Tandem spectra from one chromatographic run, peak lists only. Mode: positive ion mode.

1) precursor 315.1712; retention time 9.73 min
114.9610 : 3% / 153.1017 : 3% / 154.1083 : 31% / 170.0853 : 58% / 181.0868 : 1% / 186.1650 : 3% / 315.1703 : 100%

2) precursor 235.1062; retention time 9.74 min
111.0532 : 15% / 151.0386 : 45% / 235.1055 : 100%

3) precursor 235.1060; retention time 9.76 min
111.0534 : 15% / 151.0388 : 45% / 235.1059 : 100%

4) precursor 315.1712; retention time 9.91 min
114.9609 : 3% / 153.1014 : 3% / 154.1083 : 30% / 170.0854 : 63% / 186.1647 : 3% / 283.1156 : 2% / 315.1706 : 100%

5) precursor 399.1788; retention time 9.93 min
57.9152 : 1% / 63.9329 : 2% / 112.0425 : 1% / 127.1189 : 1% / 142.9385 : 6% / 194.8235 : 1% / 199.0728 : 3% / 289.8745 : 1% / 381.3123 : 2% / 399.1783 : 100%

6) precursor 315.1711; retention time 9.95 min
114.9610 : 3% / 115.9673 : 1% / 153.1018 : 4% / 154.1082 : 33% / 170.0853 : 59% / 181.0857 : 1% / 186.1641 : 3% / 283.1140 : 2% / 315.1704 : 100%

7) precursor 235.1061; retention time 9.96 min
111.0533 : 18% / 151.0387 : 46% / 235.1057 : 100%

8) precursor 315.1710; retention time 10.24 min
114.9606 : 3% / 153.1014 : 4% / 154.1082 : 34% / 170.0853 : 63% / 170.1061 : 2% / 186.1644 : 4% / 283.1143 : 1% / 287.1101 : 1% / 315.1704 : 100%

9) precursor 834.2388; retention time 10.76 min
167.0551 : 57% / 225.0427 : 30% / 239.0945 : 81% / 299.0608 : 100% / 300.0617 : 36% / 301.0588 : 39% / 355.0691 : 78% / 356.0690 : 38% / 357.0672 : 47% / 359.0274 : 41%

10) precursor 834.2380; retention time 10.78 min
91.0569 : 36% / 167.0551 : 62% / 239.0945 : 88% / 299.0610 : 100% / 300.0616 : 36% / 301.0584 : 43% / 355.0688 : 81% / 356.0691 : 40% / 357.0676 : 60% / 359.0277 : 43%

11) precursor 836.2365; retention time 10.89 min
167.0553 : 65% / 239.0945 : 84% / 241.0916 : 51% / 299.0611 : 75% / 300.0617 : 45% / 301.0590 : 83% / 355.0692 : 47% / 356.0701 : 46% / 357.0672 : 100% / 361.0260 : 50%

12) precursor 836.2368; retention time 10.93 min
167.0552 : 84% / 239.0943 : 100% / 241.0913 : 55% / 299.0609 : 78% / 300.0619 : 58% / 301.0588 : 92% / 355.0694 : 56% / 356.0695 : 48% / 357.0670 : 100% / 361.0255 : 59%

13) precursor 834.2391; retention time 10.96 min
167.0551 : 62% / 239.0945 : 86% / 299.0611 : 100% / 300.0613 : 42% / 301.0589 : 44% / 355.0690 : 81% / 356.0692 : 38% / 357.0672 : 56% / 359.0279 : 42% / 361.0259 : 32%

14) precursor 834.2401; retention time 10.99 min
91.0569 : 32% / 167.0551 : 60% / 239.0943 : 84% / 299.0609 : 100% / 300.0614 : 35% / 301.0585 : 39% / 355.0688 : 79% / 356.0695 : 37% / 357.0672 : 53% / 359.0273 : 46%

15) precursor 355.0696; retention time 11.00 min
73.0466 : 7% / 91.0570 : 100% / 109.0679 : 4% / 114.0734 : 11% / 268.9776 : 29% / 285.0091 : 63% / 286.9881 : 23% / 303.0197 : 44% / 304.9983 : 6% / 355.0698 : 40%

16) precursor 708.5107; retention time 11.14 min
439.2020 : 7% / 495.2648 : 95% / 551.3270 : 100% / 607.3895 : 37% / 663.4536 : 4%

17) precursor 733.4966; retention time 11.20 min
69.0444 : 100% / 70.0482 : 9% / 73.0195 : 6% / 80.9369 : 6% / 116.1574 : 6% / 169.0468 : 6% / 383.4352 : 6% / 477.3173 : 11% / 584.1755 : 6% / 634.9905 : 6%

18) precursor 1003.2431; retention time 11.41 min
58.0409 : 52% / 63.0640 : 56% / 127.8273 : 62% / 132.1266 : 56% / 152.9293 : 56% / 161.1364 : 59% / 338.9696 : 60% / 446.4846 : 53% / 527.3469 : 100% / 695.4684 : 54%

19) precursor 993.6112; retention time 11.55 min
313.2382 : 6% / 369.1540 : 3% / 401.2094 : 2% / 481.2743 : 15% / 535.3234 : 11% / 641.6628 : 2% / 681.3784 : 8% / 735.4234 : 4% / 972.1627 : 2% / 993.6095 : 100%

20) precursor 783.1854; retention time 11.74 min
155.1725 : 1% / 237.8510 : 1% / 261.7618 : 1% / 261.9370 : 1% / 267.2098 : 1% / 319.7213 : 1% / 468.9269 : 1% / 527.0117 : 1% / 608.6484 : 1% / 783.1838 : 100%

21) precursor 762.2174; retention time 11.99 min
91.0569 : 45% / 167.0551 : 67% / 239.0942 : 35% / 299.0607 : 75% / 300.0617 : 50% / 301.0585 : 100% / 302.0593 : 30% / 360.0299 : 39% / 361.0253 : 67% / 362.0251 : 29%

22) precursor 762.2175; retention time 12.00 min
91.0569 : 37% / 167.0549 : 61% / 239.0942 : 40% / 241.0921 : 30% / 299.0611 : 72% / 300.0614 : 52% / 301.0581 : 100% / 302.0588 : 36% / 359.0278 : 27% / 361.0262 : 67%

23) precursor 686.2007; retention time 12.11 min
91.0570 : 45% / 167.0552 : 34% / 225.0428 : 25% / 239.0946 : 42% / 299.0609 : 19% / 355.0696 : 22% / 357.0675 : 30% / 359.0276 : 86% / 360.0281 : 47% / 361.0256 : 100%

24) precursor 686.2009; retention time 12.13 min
91.0570 : 42% / 167.0550 : 37% / 225.0427 : 28% / 239.0943 : 48% / 299.0607 : 20% / 355.0688 : 27% / 357.0669 : 31% / 359.0274 : 87% / 360.0281 : 54% / 361.0254 : 100%

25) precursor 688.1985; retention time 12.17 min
91.0569 : 35% / 167.0552 : 28% / 239.0948 : 25% / 241.0918 : 26% / 357.0652 : 26% / 359.0309 : 33% / 360.0281 : 40% / 361.0255 : 100% / 362.0264 : 45% / 363.0228 : 43%

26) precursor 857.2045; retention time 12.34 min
288.1762 : 2% / 383.1137 : 2% / 407.8425 : 2% / 418.2065 : 2% / 439.2178 : 2% / 575.1957 : 2% / 595.4498 : 2% / 857.2034 : 100%

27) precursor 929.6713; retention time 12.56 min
75.0479 : 7% / 81.8944 : 7% / 189.0650 : 7% / 339.7498 : 7% / 462.7789 : 8% / 500.9512 : 8% / 591.7760 : 7% / 741.3494 : 10% / 905.2070 : 8% / 929.6682 : 100%

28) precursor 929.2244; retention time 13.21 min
97.0260 : 8% / 149.9922 : 8% / 238.9297 : 7% / 308.1415 : 8% / 404.9229 : 7% / 522.1721 : 7% / 602.8260 : 7% / 775.2705 : 7% / 817.1390 : 7% / 929.2238 : 100%

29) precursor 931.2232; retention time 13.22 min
63.8921 : 4% / 157.0613 : 4% / 223.8501 : 4% / 268.7579 : 4% / 309.2775 : 4% / 384.3569 : 4% / 496.2882 : 4% / 721.6526 : 5% / 767.0466 : 6% / 931.2204 : 100%

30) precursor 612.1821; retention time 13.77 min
91.0571 : 44% / 167.0554 : 34% / 239.0946 : 67% / 241.0919 : 31% / 285.0089 : 27% / 299.0612 : 41% / 301.0588 : 34% / 355.0695 : 60% / 356.0700 : 40% / 357.0676 : 100%

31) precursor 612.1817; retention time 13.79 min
91.0569 : 34% / 167.0553 : 32% / 239.0947 : 52% / 241.0915 : 23% / 299.0611 : 39% / 301.0578 : 28% / 355.0691 : 51% / 356.0706 : 32% / 357.0675 : 100% / 420.9921 : 22%

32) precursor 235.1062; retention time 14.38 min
111.0532 : 17% / 131.9738 : 2% / 151.0387 : 46% / 211.9269 : 2% / 226.8936 : 1% / 229.9280 : 1% / 235.1056 : 100%

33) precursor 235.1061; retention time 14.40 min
111.0533 : 19% / 113.9634 : 1% / 131.9741 : 1% / 151.0387 : 46% / 211.9270 : 1% / 224.9269 : 1% / 226.8932 : 1% / 229.9281 : 1% / 235.1057 : 100%

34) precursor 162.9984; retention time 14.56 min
116.9659 : 15% / 139.9818 : 100% / 157.9916 : 2%

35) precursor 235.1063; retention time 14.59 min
111.0534 : 17% / 113.9638 : 1% / 131.9745 : 2% / 151.0388 : 50% / 229.9280 : 1% / 235.1058 : 100%

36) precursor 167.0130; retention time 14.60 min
55.0096 : 15% / 57.0516 : 15% / 66.0116 : 16% / 86.0003 : 15% / 93.9619 : 18% / 120.9806 : 26% / 142.9663 : 31% / 143.9665 : 100% / 147.8791 : 17%

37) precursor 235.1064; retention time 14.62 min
111.0532 : 16% / 131.9741 : 1% / 151.0387 : 49% / 211.9280 : 1% / 229.9277 : 1% / 235.1057 : 100%

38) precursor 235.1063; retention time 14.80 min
111.0532 : 17% / 113.9639 : 1% / 131.9737 : 1% / 151.0387 : 48% / 211.9270 : 1% / 229.9274 : 1% / 235.1056 : 100%

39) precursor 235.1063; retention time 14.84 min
111.0532 : 19% / 131.9736 : 1% / 151.0387 : 52% / 229.9283 : 1% / 235.1057 : 100%

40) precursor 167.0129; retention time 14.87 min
65.0299 : 34% / 73.9986 : 39% / 80.0374 : 32% / 86.0398 : 32% / 103.9517 : 32% / 142.9660 : 36% / 143.9670 : 100% / 149.9895 : 47% / 153.9296 : 33%

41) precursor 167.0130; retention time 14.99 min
60.9168 : 26% / 69.0448 : 29% / 75.9196 : 28% / 86.9713 : 27% / 111.1475 : 26% / 125.1080 : 28% / 127.0010 : 30% / 131.9773 : 27% / 143.9656 : 100% / 149.0959 : 31%

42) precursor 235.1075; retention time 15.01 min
111.0534 : 16% / 151.0388 : 46% / 235.1059 : 100%

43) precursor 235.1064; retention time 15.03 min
111.0532 : 16% / 151.0387 : 50% / 235.1056 : 100%

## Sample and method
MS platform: LTQ Orbitrap Elite
Study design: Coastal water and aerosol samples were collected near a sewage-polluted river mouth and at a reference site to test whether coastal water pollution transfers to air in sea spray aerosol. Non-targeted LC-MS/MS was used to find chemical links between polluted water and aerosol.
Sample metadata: run type: blank
Study: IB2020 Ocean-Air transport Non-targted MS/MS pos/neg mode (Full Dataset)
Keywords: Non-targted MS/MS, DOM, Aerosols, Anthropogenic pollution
